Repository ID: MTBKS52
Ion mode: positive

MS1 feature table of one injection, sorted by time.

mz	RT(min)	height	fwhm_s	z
184.979	11.42	3.0e1	5	-
114.967	11.42	1.2e1	4	-
261.217	11.42	1.0e1	5	-
143.955	11.43	3.1e1	9	-
579.277	11.43	2.6e1	4	-
479.291	11.44	5.8e1	8	-
111.979	11.44	2.0e1	6	-
141.958	11.45	5.7e1	8	-
156.978	11.45	1.3e1	4	-
412.201	11.47	1.2e1	5	-
579.266	11.48	2.8e1	6	-
100.010	11.48	1.5e1	12	-
635.192	11.49	1.6e1	4	-
529.238	11.49	1.0e1	4	-
527.239	11.50	2.4e1	6	-
112.516	11.50	2.3e1	3	-
157.077	11.50	1.4e1	3	-
145.922	11.51	1.1e1	7	-
243.877	11.52	1.3e1	4	-
143.958	11.54	4.2e1	16	-
335.255	11.54	3.5e1	12	-
500.268	11.54	1.3e1	4	-
354.262	11.56	2.2e1	5	-
113.963	11.57	5.8e1	32	-
469.234	11.57	2.5e1	9	-
333.237	11.58	3.1e1	7	-
261.217	11.58	1.9e1	4	-
115.963	11.58	3.2e1	25	-
141.960	11.59	6.1e1	5	-
487.231	11.59	5.2e1	3	-
186.963	11.60	4.6e1	6	-
113.014	11.61	2.3e1	8	-
542.314	11.62	2.1e1	12	-
532.343	11.63	1.6e1	4	-
619.251	11.63	1.6e1	5	-
337.267	11.63	1.1e1	9	-
157.994	11.63	1.0e1	15	-
141.956	11.64	5.9e1	13	-
569.232	11.65	1.1e1	4	-
111.519	11.66	2.8e1	8	-
354.271	11.66	2.3e1	10	-
279.232	11.67	2.3e1	5	-
111.981	11.67	2.0e1	5	-
111.517	11.68	3.3e1	17	-
261.221	11.68	1.8e1	6	-
169.969	11.69	1.2e1	4	-
142.984	11.69	1.8e1	4	-
679.412	11.69	1.2e1	3	-
138.977	11.72	1.3e1	4	-
569.228	11.72	1.1e1	4	-
537.296	11.73	6.6e1	5	1
157.080	11.73	1.7e1	13	-
258.888	11.73	1.2e1	4	-
523.269	11.73	1.2e1	3	-
115.964	11.75	2.9e1	6	-
143.956	11.76	3.8e1	8	-
279.226	11.76	2.0e1	7	-
100.010	11.77	2.0e1	13	-
243.879	11.77	1.7e1	6	-
101.504	11.77	1.1e1	10	-
182.967	11.80	3.3e1	9	-
335.255	11.80	1.5e1	2	-
140.948	11.80	1.2e1	8	-
101.008	11.80	9.9e0	10	-
529.247	11.80	1.5e1	10	-
159.965	11.80	1.2e1	6	-
140.957	11.83	2.3e1	6	-
141.959	11.86	6.9e1	5	-
154.969	11.87	2.3e1	5	-
415.297	11.89	1.4e1	3	-
111.981	11.90	1.7e1	4	-
115.965	11.92	3.0e1	9	-
141.959	11.93	6.7e1	4	-
182.952	11.93	1.5e1	7	-
496.342	11.94	2.2e1	9	-
112.962	11.94	1.5e1	3	-
130.964	11.95	2.3e1	18	-
528.404	11.96	2.0e1	10	-
313.228	11.97	6.2e1	3	-
484.381	11.97	4.2e1	3	-
113.012	11.97	2.0e1	4	-
117.956	11.97	1.2e1	10	-
184.984	11.97	4.6e1	6	-
128.951	11.98	3.4e1	14	-
269.201	11.98	1.9e1	4	-
371.271	11.99	2.5e1	3	-
440.354	12.00	5.2e1	10	-
113.962	12.01	5.4e1	9	-
489.325	12.01	5.1e1	3	-
467.346	12.01	1.7e1	3	-
379.299	12.02	4.1e1	6	-
112.516	12.02	2.5e1	21	-
423.335	12.02	2.3e1	4	-
145.947	12.02	1.5e1	6	-
485.385	12.02	1.3e1	4	-
101.071	12.02	1.0e1	4	-
358.256	12.02	3.1e1	7	-
110.016	12.03	4.0e1	86	-
112.513	12.03	1.8e1	10	-
489.234	12.03	1.3e1	4	-
